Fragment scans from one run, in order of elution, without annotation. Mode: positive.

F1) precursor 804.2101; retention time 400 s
                 Mass    Relative intensity
===========================================
             520.9191                    44
             580.9573                   999
             582.9736                    72
             594.9369                   499
             625.0194                   141
             685.0750                    85
             804.2084                   854

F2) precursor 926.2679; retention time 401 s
                 Mass    Relative intensity
===========================================
             223.0634                    15
             267.0003                    13
             281.0517                    31
             282.0511                    10
             283.0523                    14
             297.0831                    14
             341.0191                    38
             342.0180                    18
             343.0131                    19
             355.0694                   114
             356.0705                    51
             357.0686                    67
             371.1005                   109
             372.1015                    50
             373.0997                    67
             429.0887                    62
             430.0895                    48
             431.0864                    74
             445.1198                    54
             446.1202                    37
             447.1190                    50
             505.1077                    13
             519.1376                     9
             521.1412                    13
             653.1370                     8
             875.2032                     8
             891.2325                   119
             926.2692                   999

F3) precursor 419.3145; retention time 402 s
                 Mass    Relative intensity
===========================================
              57.0743                   137
              71.0879                   280
              85.1030                   161
             127.1487                   222
             149.0237                   854
             275.1646                   230
             293.1752                   103
             314.9787                    36
             326.9626                    41
             359.0513                    50
             419.3159                   999

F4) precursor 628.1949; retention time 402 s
                 Mass    Relative intensity
===========================================
             195.0332                    84
             312.9865                   238
             326.9676                   104
             327.0378                   200
             329.0163                   152
             355.0705                   193
             355.2849                    93
             357.0490                   202
             357.0658                   188
             372.9884                   212
             386.9682                   242
             387.0459                   171
             389.0196                   140
             400.9772                   126
             401.1125                   207
             402.9867                    80
             461.1131                   188
             461.9451                    86
             521.1152                   126
             521.9583                   262
             551.1145                   629
             565.0410                    95
             567.9687                    88
             567.9954                   118
             575.5025                   184
             581.9608                   298
             593.5118                   183
             628.1915                   999

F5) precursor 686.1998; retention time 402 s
                 Mass    Relative intensity
===========================================
             252.9829                    34
             254.9978                    24
             312.9880                    33
             341.0156                    47
             355.0694                    76
             384.9910                    32
             386.9716                    94
             402.9840                    25
             415.0372                    24
             429.0852                    54
             432.9201                   146
             446.9348                   540
             460.9511                   431
             462.9476                    25
             491.0522                    29
             492.9948                   240
             503.1082                    37
             506.9758                   332
             507.0868                    29
             508.9709                    57
             518.9733                    51
             520.9559                    96
             551.0378                    55
             553.0495                    66
             565.0010                    81
             578.9773                    35
             609.1877                    29
             686.2001                   999

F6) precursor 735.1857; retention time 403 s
                 Mass    Relative intensity
===========================================
             223.0634                    36
             267.0007                    77
             281.0525                    88
             341.0181                    90
             355.0706                   127
             358.0655                    30
             371.1025                    30
             372.1028                    35
             373.0995                    28
             373.9889                    36
             387.9709                    35
             388.9653                    40
             389.9685                    32
             460.9480                    27
             461.9519                    39
             462.9463                    53
             463.9498                    88
             508.9350                    29
             509.9390                    88
             521.9566                    53
             522.9508                   128
             523.9523                   255
             554.9949                    27
             555.9969                    91
             568.9825                    34
             569.9722                   107
             583.9526                    34
             735.1876                   999

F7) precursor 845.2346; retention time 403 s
                 Mass    Relative intensity
===========================================
              59.0640                   115
             268.9775                   145
             269.9792                    80
             270.9939                    68
             272.0001                    33
             286.9886                    45
             287.9866                    34
             311.0167                    23
             313.0391                    44
             314.0446                    51
             327.9731                    18
             355.0916                    62
             356.0933                    19
             417.0144                    20
             446.9593                    21
             462.9552                    28
             520.9562                    45
             521.9575                   113
             536.9480                    34
             537.9401                    23
             581.9846                    32
             582.0231                    32
             595.9426                    40
             624.0491                    29
             632.9917                    25
             785.0526                    19
             785.6693                    37
             845.2349                   999

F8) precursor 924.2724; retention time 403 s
                 Mass    Relative intensity
===========================================
             221.0816                    23
             266.9951                    14
             267.0051                    15
             268.9834                    11
             281.0482                    46
             297.0846                    15
             341.0207                    57
             355.0710                   162
             371.1036                   221
             386.9687                    24
             429.0894                   132
             445.1227                   100
             446.9783                    11
             460.9633                    16
             491.0749                    13
             503.1097                    18
             520.9603                    53
             580.9448                    21
             582.9661                    14
             594.9306                    18
             595.9369                    43
             651.1367                    20
             654.9355                    24
             700.9401                    15
             717.0648                    16
             889.2173                    89
             889.2449                    32
             924.2684                   999

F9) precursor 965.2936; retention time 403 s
                 Mass    Relative intensity
===========================================
              59.0630                    39
              59.0699                    26
             195.0368                    15
             326.9609                    23
             327.9603                     6
             355.0688                    35
             387.9646                    12
             581.9312                    15
             595.9357                     8
             595.9564                    31
             611.9793                    39
             638.1180                    16
             655.9354                    36
             726.0984                    17
             817.0408                    27
             828.1912                    54
             885.0516                     9
             905.1444                     9
             935.2880                    38
             965.2976                   999

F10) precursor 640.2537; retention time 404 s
                 Mass    Relative intensity
===========================================
             147.0655                   272
             207.0311                   154
             221.0825                   136
             239.0036                   219
             252.9825                   140
             265.0203                   217
             267.0001                   184
             281.0521                   999
             312.9861                   158
             325.0772                   243
             326.9650                   719
             341.0203                   294
             386.9699                   140
             400.9866                   621
             401.0182                   438
             431.0671                   230
             432.9913                   126
             446.9722                   556
             451.0065                   134
             460.9524                   190
             475.0361                   149
             475.0710                   172
             489.0558                   278
             493.0453                   158
             505.0828                   165
             519.1054                   140
             521.1111                   150
             563.1636                   853

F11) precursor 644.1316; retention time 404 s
                 Mass    Relative intensity
===========================================
             252.9836                    54
             312.9470                    52
             312.9875                   146
             326.9663                    98
             327.0421                    56
             372.9521                    56
             372.9895                   216
             386.9687                   359
             388.9661                   153
             404.9781                    51
             432.9215                   105
             432.9927                   133
             446.9358                   204
             446.9720                   447
             448.9682                   164
             460.9486                   336
             460.9812                    83
             462.9473                   119
             492.9897                   158
             506.9731                   144
             506.9866                    82
             567.0584                    54
             581.0302                   115
             581.9570                   190
             583.9657                   150
             595.9296                    64
             597.9350                   190
             644.1337                   999

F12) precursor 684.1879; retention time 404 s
                 Mass    Relative intensity
===========================================
             239.0040                   188
             252.9827                   517
             254.9997                   302
             268.9775                   203
             297.0426                    90
             400.9883                   251
             431.0251                   106
             446.9325                   191
             460.9513                   314
             461.9502                   166
             488.9786                   131
             489.0525                   402
             502.9918                   180
             505.0835                   353
             506.9771                   231
             520.9527                   228
             521.9517                    91
             533.1139                   125
             563.0345                   403
             569.0494                   127
             607.1028                   124
             607.1891                   328
             610.0042                    88
             621.0303                   127
             624.1316                    89
             624.3074                   133
             682.0289                   145
             684.1882                   999

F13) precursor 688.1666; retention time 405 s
                 Mass    Relative intensity
===========================================
             312.9846                   119
             386.9721                   111
             431.0906                   109
             432.9199                   126
             434.9166                   142
             446.9354                   273
             446.9690                   167
             447.9332                   144
             448.9319                   266
             460.9493                   341
             461.9573                   108
             462.9461                   313
             493.9814                   134
             494.9923                   262
             506.9466                   152
             506.9715                   221
             508.9722                   312
             520.9525                   389
             522.9415                   122
             566.9956                   220
             569.0201                    96
             580.9626                   155
             581.0379                   133
             611.0687                   300
             611.0852                   115
             627.9684                   136
             669.9633                   125
             688.1625                   999

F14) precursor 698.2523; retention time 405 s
                 Mass    Relative intensity
===========================================
             239.0062                    45
             252.9829                   130
             254.9994                    51
             268.9767                    61
             270.9952                    41
             297.0443                    54
             446.9354                    71
             446.9715                   999
             448.9846                   100
             460.9505                   623
             475.0031                    56
             491.0334                   180
             504.9574                    48
             506.9723                   117
             518.9760                    71
             520.9535                   131
             535.0042                    41
             551.0945                    69
             579.0648                    43
             594.1708                    54
             621.1660                    54
             638.1589                   105
             698.2532                   574

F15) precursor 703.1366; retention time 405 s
                 Mass    Relative intensity
===========================================
             223.0637                   190
             266.9998                   178
             267.9997                   160
             268.9966                   197
             281.0507                   266
             282.0527                   249
             283.0487                   254
             298.0823                   161
             341.0191                   210
             342.0178                   285
             343.0162                   338
             344.0150                   207
             355.0704                   593
             356.0702                   833
             357.0684                   909
             358.0680                   862
             371.1009                   625
             372.1027                   999
             373.0998                   997
             374.1002                   840
             430.0912                   252
             431.0874                   301
             432.0884                   361
             445.1178                   176
             446.1206                   448
             447.1190                   532
             448.1182                   774
             463.9476                   187

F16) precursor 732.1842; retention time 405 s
                 Mass    Relative intensity
===========================================
             252.9841                    45
             254.9972                    26
             297.0468                    24
             312.9860                    93
             313.9878                    39
             314.9849                    79
             326.9650                    44
             328.9654                    32
             355.0694                    47
             371.0999                    40
             372.9892                    77
             386.9684                   138
             446.9368                    58
             446.9682                    47
             460.9511                   281
             492.9240                    35
             506.9358                   242
             520.9539                   597
             522.9539                    39
             552.9969                   166
             566.9771                   183
             568.9781                    65
             580.9569                    62
             582.9559                    32
             613.0562                    52
             732.1847                   999

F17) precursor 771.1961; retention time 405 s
                 Mass    Relative intensity
===========================================
              59.0638                   276
             184.0730                    41
             253.9803                    27
             312.9859                    45
             314.9802                    24
             386.9643                    50
             431.0215                    28
             446.9361                    71
             447.9757                    29
             460.9482                   203
             461.9566                    73
             504.9249                    23
             506.9357                    69
             507.0715                    23
             520.9524                   182
             521.9503                   138
             522.9526                    86
             523.9723                    23
             537.9533                    24
             547.0271                    24
             548.0112                    36
             549.0184                    24
             580.5383                    91
             594.9338                    58
             709.1512                    27
             711.0327                    46
             711.0928                    46
             771.1976                   999

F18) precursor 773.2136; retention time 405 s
                 Mass    Relative intensity
===========================================
              59.0638                   168
             195.0023                    12
             520.9529                    64
             521.9564                   257
             522.9659                    34
             523.9708                    35
             536.9468                    13
             537.9481                    30
             566.0132                    32
             580.9542                    21
             581.9581                    26
             581.9772                    13
             584.0198                    42
             601.5243                    12
             612.0483                    11
             639.0368                    11
             641.3210                    11
             654.1052                    11
             668.9989                    11
             713.1746                    12
             732.2736                    27
             742.2113                    12
             773.2146                   999

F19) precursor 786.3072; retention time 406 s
                 Mass    Relative intensity
===========================================
             120.9664                    50
             124.9998                    48
             184.0732                   992
             207.9984                   999
             254.9614                    41
             268.9780                   134
             270.9955                    51
             313.0407                    73
             429.2471                    65
             460.9538                   569
             462.9618                   107
             474.9997                    90
             505.0105                    90
             516.2595                    50
             520.9521                   118
             522.9492                    77
             565.0645                    54
             579.5355                   568
             580.9745                    41
             601.5090                   208
             607.1212                    80
             619.5294                    43
             667.1767                    63
             699.4777                    57
             699.4930                   125
             784.0261                    64
             786.2996                   593

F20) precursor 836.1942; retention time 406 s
                 Mass    Relative intensity
===========================================
             270.3145                    33
             386.9658                    47
             446.9823                    65
             460.9479                    34
             462.9469                    29
             520.9045                    34
             520.9507                    83
             522.9549                    36
             524.9487                    34
             535.0118                    29
             568.9702                    38
             580.9650                    53
             582.9625                    56
             594.9389                   119
             610.9813                    31
             640.8940                    32
             640.9457                    81
             654.9355                    87
             656.9391                    48
             657.0018                    32
             714.9198                    28
             714.9387                    56
             717.0335                    56
             749.5093                    83
             757.0779                    29
             759.0932                    49
             788.3392                   110
             836.2006                   999

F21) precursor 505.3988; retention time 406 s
                 Mass    Relative intensity
===========================================
              59.0634                   345
              73.0499                    94
             147.0661                   283
             148.0641                   103
             149.0472                    57
             149.0664                   114
             195.0396                    50
             221.0824                    61
             281.0533                   467
             282.0516                   399
             283.0496                   999
             299.0739                    84
             326.9662                   223
             327.9685                   105
             328.9632                   558
             341.0132                    60
             343.0149                   255
             386.9699                   109
             400.9965                    81
             401.0185                    48
             416.0367                   145
             417.0342                   530
             445.0408                    61
             505.3947                   346

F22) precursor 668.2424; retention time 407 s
                 Mass    Relative intensity
===========================================
             326.9661                    80
             386.9683                   442
             387.9683                    40
             388.9667                    95
             400.9832                   103
             402.9604                    63
             415.0004                    68
             446.9388                    94
             446.9709                   186
             448.9702                    60
             460.9505                   185
             460.9832                    94
             461.0199                   111
             462.9483                    42
             475.0024                   404
             477.0162                    83
             489.0522                   490
             502.9943                    44
             503.0337                   630
             521.0842                    53
             547.0418                   128
             547.0970                    88
             549.1089                   126
             561.0176                    66
             591.1022                    42
             591.1565                   140
             651.2166                    58
             668.2418                   999

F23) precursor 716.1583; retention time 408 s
                 Mass    Relative intensity
===========================================
             326.9646                    56
             355.0707                    50
             356.9779                    45
             386.9714                    63
             446.2067                    61
             460.9504                   206
             474.9666                    61
             506.9422                    56
             506.9751                    45
             508.9710                   110
             520.9532                   715
             521.9483                    64
             522.9500                   349
             534.9694                   177
             548.9830                    93
             566.9767                   139
             569.0294                    54
             580.9587                   137
             595.0078                   323
             595.9390                    61
             597.0306                    53
             608.9870                   193
             609.2587                    61
             639.0711                    92
             655.9373                   115
             656.1092                    47
             699.1314                    64
             716.1610                   999

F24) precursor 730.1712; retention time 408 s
                 Mass    Relative intensity
===========================================
             239.0044                   182
             252.9834                   385
             254.9990                   178
             268.9793                    77
             270.9950                    74
             297.0466                   265
             299.0073                   157
             312.9871                   768
             326.9668                   417
             328.9824                    69
             330.9973                    47
             344.9780                    32
             357.0496                   133
             386.9698                    54
             415.0900                    42
             460.9504                   123
             506.9400                    47
             520.9549                   273
             564.9630                    36
             566.9786                   331
             568.9916                    39
             580.9573                   147
             611.0426                    67
             730.1714                   999

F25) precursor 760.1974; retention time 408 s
                 Mass    Relative intensity
===========================================
             184.0731                    38
             223.0631                    25
             281.0508                    33
             326.9655                    35
             355.0705                   101
             371.1004                    95
             386.9688                    24
             429.0889                    35
             460.9523                    34
             462.9495                    35
             506.9006                    24
             520.9210                    50
             520.9524                    80
             522.9548                    37
             566.9791                   190
             580.9568                   586
             582.9697                    26
             594.9370                   101
             627.0364                    37
             760.1931                   999

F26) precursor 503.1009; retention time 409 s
                 Mass    Relative intensity
===========================================
              73.0532                    40
             147.0641                   209
             221.0846                   138
             232.9918                    57
             265.0205                    38
             281.0519                   839
             299.0618                    85
             326.9662                   243
             341.0208                   262
             386.9747                    45
             399.0163                    37
             415.0356                   422
             443.3623                    39
             461.0368                    45
             503.1063                   999

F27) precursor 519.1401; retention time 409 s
                 Mass    Relative intensity
===========================================
              73.0493                    61
             147.0663                   185
             207.0284                    43
             221.0867                    79
             265.0236                    91
             281.0522                   999
             299.0618                   115
             324.9928                    58
             326.9683                   196
             341.0189                   116
             386.9627                    92
             400.9883                    70
             414.9972                    65
             415.0349                   210
             458.9769                    50
             460.9510                    46
             503.1055                   345
             519.1409                   668

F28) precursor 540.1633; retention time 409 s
                 Mass    Relative intensity
===========================================
             147.0659                    52
             148.0664                    29
             149.0624                    43
             221.0849                    22
             223.0821                    18
             281.0514                    94
             282.0517                   106
             283.0484                   396
             284.0494                   128
             285.0470                   177
             301.0561                    18
             328.9652                    51
             329.9656                    30
             330.9618                    54
             343.0157                    29
             344.0166                    19
             345.0135                    52
             417.0371                    51
             418.0358                    45
             419.0333                   151
             506.1114                    30
             507.1046                   324
             523.1368                   280
             537.9686                    20
             540.1625                   999

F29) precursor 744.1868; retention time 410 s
                 Mass    Relative intensity
===========================================
             252.9834                    59
             268.9784                    53
             270.9890                    87
             355.0708                   104
             429.0888                    94
             432.9201                   107
             446.9352                   323
             448.9687                    62
             460.9510                   478
             461.9528                    50
             462.9496                   179
             504.9211                    42
             506.9752                   898
             508.9883                   160
             520.9543                   999
             522.9536                   121
             534.9722                    52
             551.0353                   183
             564.9963                   108
             578.9781                   290
             603.5327                    64
             727.1602                    45

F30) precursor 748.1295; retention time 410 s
                 Mass    Relative intensity
===========================================
             312.9879                    48
             326.9661                    33
             372.9898                    45
             386.9694                    92
             446.9725                   347
             460.9518                   104
             506.9411                    30
             510.9740                    21
             520.9540                   425
             522.9516                    23
             566.9049                   116
             580.9249                   208
             580.9562                   416
             594.9380                   238
             626.9811                   409
             628.9942                    58
             640.9609                    77
             671.0449                    42
             731.0979                    38
             748.1256                   999

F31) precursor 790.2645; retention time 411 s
                 Mass    Relative intensity
===========================================
             252.9835                   104
             254.9906                   124
             268.9793                   152
             270.9859                   224
             312.9875                   349
             313.9864                   199
             314.9862                   335
             326.9666                   338
             327.9670                   164
             328.9650                   358
             355.0735                   136
             386.9694                   130
             460.9504                   382
             506.9357                   111
             508.9727                   227
             520.9545                   999
             521.9536                   204
             522.9518                   974
             534.9721                    84
             566.9783                   717
             568.9828                   353
             580.9566                   845
             582.9564                   564
             594.9353                   140
             605.5508                   140
             611.0435                   249
             671.0917                   102
             713.1460                   110

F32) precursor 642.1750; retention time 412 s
                 Mass    Relative intensity
===========================================
             252.9828                    56
             254.9859                    54
             312.9865                   104
             357.0815                    50
             369.2643                    54
             386.9693                   499
             397.2947                   141
             425.3242                    77
             432.9194                    76
             432.9558                    56
             446.9375                   229
             446.9704                   487
             447.9661                    50
             460.9524                   238
             461.9562                    92
             492.9968                   457
             495.0127                    59
             495.4398                   243
             521.9199                    73
             521.9605                    70
             565.1281                    57
             567.9088                    83
             581.9578                   570
             582.0333                    48
             594.9332                    48
             595.9370                   563
             639.9695                    57
             642.1720                   999

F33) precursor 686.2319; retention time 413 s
                 Mass    Relative intensity
===========================================
             252.9829                    53
             283.0661                    46
             297.0474                    51
             312.9867                    75
             326.9638                    65
             341.1085                    77
             357.0505                   118
             372.9890                    95
             386.9693                   315
             400.9868                   202
             401.0230                    67
             401.1113                    59
             417.0512                    74
             446.9383                    44
             460.9533                   100
             461.0248                   148
             462.9539                    68
             475.0054                   111
             477.0554                   323
             520.9537                    52
             535.0795                   201
             550.9802                    49
             565.0388                    75
             565.0905                   185
             581.9542                    48
             595.9405                    57
             609.1531                   375
             686.2351                   999

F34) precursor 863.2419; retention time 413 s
                 Mass    Relative intensity
===========================================
              59.0654                    18
             326.9659                    25
             327.9744                    16
             446.2062                    26
             521.9566                    24
             532.2396                    28
             533.2414                    19
             580.9579                    76
             581.9551                   232
             594.9365                   122
             595.9382                   384
             596.9668                    17
             597.9488                    70
             599.9628                    23
             642.0240                    25
             655.9362                    29
             684.0606                    45
             715.4568                    19
             716.4616                    70
             728.9214                    15
             744.1202                    59
             802.4769                    15
             803.4896                   156
             863.2503                   999

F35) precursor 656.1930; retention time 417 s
                 Mass    Relative intensity
===========================================
             281.0143                    71
             309.0493                   185
             327.0030                    57
             372.9926                    59
             386.9693                   358
             400.9856                   176
             402.9804                   126
             403.0167                    65
             411.3092                    63
             432.9910                   169
             434.9915                   157
             446.9714                   836
             447.9691                   114
             448.9686                   312
             452.9958                    82
             460.9531                   278
             460.9872                   114
             475.0067                    95
             477.0768                    91
             521.0292                   437
             521.9453                    76
             523.0427                    95
             591.3753                   165
             595.9445                   166
             596.0070                    70
             621.4180                   112
             639.4315                    95
             656.1896                   999

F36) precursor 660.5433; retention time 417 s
                 Mass    Relative intensity
===========================================
             313.2763                    48
             453.3635                    75
             467.3722                   999
             484.4019                    45
             656.9391                   134
             660.5428                   552

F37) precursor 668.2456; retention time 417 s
                 Mass    Relative intensity
===========================================
             283.2608                    61
             311.2933                    63
             326.9659                    72
             386.9681                   598
             388.9689                   220
             400.9865                    70
             402.9695                    86
             432.9150                    81
             432.9976                   120
             446.9366                    73
             446.9709                   317
             448.9712                    83
             460.9495                   181
             460.9953                   118
             461.0233                   273
             475.0017                   714
             477.0211                    93
             479.0252                    90
             489.0535                   132
             503.0301                   713
             505.0425                    75
             521.0851                   100
             521.9565                    65
             547.0423                    73
             547.0749                    67
             549.1101                   141
             591.1603                   174
             668.2400                   999

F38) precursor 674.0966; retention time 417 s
                 Mass    Relative intensity
===========================================
             239.0026                   488
             252.9855                   230
             254.9796                   150
             299.0078                   714
             312.9862                   608
             313.9873                   173
             314.9873                   256
             327.9673                   144
             341.0565                   153
             359.0095                   833
             386.9653                   262
             432.9917                   294
             441.9842                   134
             446.9391                   130
             460.9448                   139
             462.9453                   140
             506.9761                   461
             520.9553                   239
             566.9614                   232
             581.9662                   130
             595.9377                   185
             597.9377                   141
             614.1819                   744
             614.2327                   197
             616.1774                   999
             655.9334                   715
             671.9497                   140
             674.0931                   395

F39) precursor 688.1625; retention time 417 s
                 Mass    Relative intensity
===========================================
             299.0133                   112
             301.0049                    79
             312.9867                   140
             314.9812                    81
             357.0609                    74
             371.0186                    60
             372.9874                   339
             386.9740                   115
             402.9839                   116
             431.0125                   101
             432.9236                    81
             444.9901                    89
             446.9335                   104
             446.9693                   289
             460.9522                   274
             462.9527                    84
             479.0465                    71
             506.9328                    66
             506.9724                    75
             520.9548                   259
             522.9531                   102
             523.9657                    60
             553.0023                   217
             581.9605                   245
             595.9362                   167
             611.1520                   277
             627.9749                    82
             688.1633                   999

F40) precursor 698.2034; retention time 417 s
                 Mass    Relative intensity
===========================================
             239.0038                   248
             252.9833                   473
             254.9980                   196
             268.9792                   170
             270.9927                   141
             297.0445                   159
             325.0788                    72
             367.1244                    52
             400.9839                   155
             429.0833                    54
             432.9167                    80
             446.9383                   191
             446.9716                   704
             460.9506                   768
             489.0517                   150
             491.0357                    75
             506.9768                   418
             509.0444                   105
             519.1003                    86
             520.9564                   249
             549.0510                    61
             551.0822                   144
             577.0558                    64
             579.1523                    99
             594.1680                    55
             621.1969                    58
             638.1586                   267
             698.1980                   999

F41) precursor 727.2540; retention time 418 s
                 Mass    Relative intensity
===========================================
             252.9854                    67
             400.9865                   117
             446.9481                    89
             447.9328                    95
             447.9686                    76
             448.9664                    64
             449.9677                    76
             460.9463                   155
             461.9548                   183
             463.9481                   103
             475.0010                   179
             476.0095                    85
             503.0277                    94
             504.0349                   121
             507.9665                   108
             520.9553                   158
             521.9523                   109
             521.9694                    75
             522.9716                    96
             548.0413                   176
             561.0271                   128
             562.0159                   182
             562.0450                   107
             606.0635                    74
             650.1445                   122
             667.0952                    62
             680.9993                    94
             727.2541                   999

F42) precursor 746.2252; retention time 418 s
                 Mass    Relative intensity
===========================================
             281.0543                    36
             341.0186                    56
             341.0545                    43
             355.0709                    74
             371.1014                    58
             400.9879                    33
             415.0709                    31
             429.0855                    32
             445.1164                    34
             446.9736                    52
             447.9317                    29
             448.9333                    68
             460.9518                   100
             462.9494                   105
             506.9703                    66
             507.9734                    36
             508.9722                   197
             520.9554                   173
             521.9543                    44
             522.9509                   158
             534.9680                    68
             553.0326                    71
             581.0318                    59
             595.0106                    42
             611.0444                    47
             637.1014                    36
             669.1156                    53
             746.2161                   999

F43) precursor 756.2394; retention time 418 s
                 Mass    Relative intensity
===========================================
             252.9833                   203
             254.9995                   142
             268.9788                   274
             270.9960                   130
             297.0451                   111
             313.0418                    44
             325.0765                    77
             341.0737                    78
             355.0855                    44
             383.1189                    86
             442.1999                    52
             445.2050                    63
             446.9734                   302
             460.9511                   613
             462.9595                    86
             474.9612                    89
             475.0061                    53
             506.9750                   219
             508.9908                    48
             520.9552                   435
             524.9828                    40
             535.0063                    46
             549.0771                    65
             577.1019                    59
             595.0367                    46
             637.1717                    44
             715.4590                   316
             756.2426                   999

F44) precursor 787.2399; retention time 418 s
                 Mass    Relative intensity
===========================================
              59.0637                   330
              59.0712                   299
             120.9674                   116
             184.0729                   847
             207.9989                   952
             252.9817                   216
             268.9766                   198
             393.0429                   244
             446.9884                   112
             447.9641                   112
             460.9503                   283
             461.9518                   113
             520.9543                   872
             521.9537                   798
             535.9614                   122
             549.9948                   309
             564.0678                   167
             580.5344                   999
             580.9553                   457
             581.9634                   291
             593.5281                   472
             594.9340                   493
             599.0067                   172
             667.0259                   182
             700.4941                   466
             725.0670                   190
             727.4799                   190
             785.0903                   197

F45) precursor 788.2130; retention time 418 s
                 Mass    Relative intensity
===========================================
             239.0047                    45
             252.9834                   225
             254.9999                   126
             268.9784                   106
             270.9943                    97
             297.0465                   159
             312.9862                   270
             313.0416                    30
             326.9663                   517
             328.9835                    90
             330.9972                    50
             344.9753                    49
             346.9938                    28
             355.0891                    40
             357.0505                    43
             373.0470                    33
             415.0931                    54
             460.9539                    37
             506.9732                    27
             520.9538                   127
             564.9639                    25
             566.9772                   176
             580.9576                   373
             582.9685                    25
             594.9390                    41
             627.0358                    43
             729.1414                    23
             788.2141                   999

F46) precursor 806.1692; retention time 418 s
                 Mass    Relative intensity
===========================================
             312.9857                    22
             326.9646                    31
             372.9899                    22
             386.9683                    60
             446.9324                    29
             446.9696                    64
             460.9509                   130
             520.9525                    59
             566.9069                   105
             580.9206                   240
             580.9557                    70
             594.9363                   455
             626.9791                   229
             640.9606                   416
             642.9691                    39
             644.9908                    25
             654.9388                   147
             685.0252                    28
             687.0403                    37
             729.0884                    19
             789.1377                    21
             806.1705                   999

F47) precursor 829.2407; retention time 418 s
                 Mass    Relative intensity
===========================================
              59.0640                   104
             195.0432                    14
             268.9794                    15
             326.9643                    10
             386.9659                    20
             446.9385                    11
             446.9653                    11
             460.9543                    57
             461.9655                    15
             518.1407                    12
             520.9429                     8
             521.9509                    34
             566.9017                    25
             573.1549                    13
             580.9249                    21
             594.9368                    66
             594.9569                     9
             618.0353                    13
             635.1747                    40
             654.9371                    29
             725.0062                    19
             769.3559                    10
             788.4000                    15
             798.5784                    20
             811.0500                    15
             812.0186                     5
             829.2417                   999

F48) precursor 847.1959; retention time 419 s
                 Mass    Relative intensity
===========================================
              59.0653                   170
             252.9829                   112
             268.9765                   269
             269.9771                   133
             270.9932                   212
             312.9880                   120
             313.9863                   101
             314.0392                   111
             326.9668                   572
             327.9666                   476
             328.9831                    80
             329.9885                    62
             355.0948                    76
             356.0851                    82
             386.9685                    68
             413.1239                    70
             460.9502                    81
             507.9117                    70
             520.9555                    82
             521.9623                   197
             550.5002                    77
             573.4842                    62
             580.9598                   163
             581.9584                   303
             594.9525                   187
             595.9332                   208
             626.0181                    90
             847.1987                   999

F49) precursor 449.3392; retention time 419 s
                 Mass    Relative intensity
===========================================
              59.0642                   999
             195.0354                   119
             273.0159                    47
             326.9628                   120
             328.9639                   104
             370.9409                   119
             386.9437                    56
             386.9695                   401
             388.9663                   131

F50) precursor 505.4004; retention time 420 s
                 Mass    Relative intensity
===========================================
              59.0647                   757
              59.0799                   119
              95.0823                    34
             195.0377                   144
             311.1711                   182
             326.9693                   373
             386.9839                   338
             400.9922                   413
             505.3982                   999

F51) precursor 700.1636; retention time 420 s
                 Mass    Relative intensity
===========================================
             252.9837                    80
             254.9834                    68
             266.9976                    68
             281.0518                    63
             312.9882                    83
             327.0388                    87
             341.0146                    85
             355.0709                   204
             371.1032                   170
             386.9696                   214
             402.9828                    62
             429.0922                   141
             432.9199                   257
             445.1205                    92
             446.9360                   691
             446.9708                   321
             460.9520                   999
             462.9517                   129
             492.9955                   665
             506.9768                   666
             508.9841                   125
             519.1318                    73
             520.9537                   283
             553.0560                    79
             579.5364                   112
             580.5336                    94
             602.5178                   151
             623.0704                    61

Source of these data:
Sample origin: Homo sapiens
Sample: run type: standard
Dataset: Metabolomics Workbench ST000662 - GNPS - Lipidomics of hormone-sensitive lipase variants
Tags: Metabolomics Workbench, ST000662, MS analysis
MassIVE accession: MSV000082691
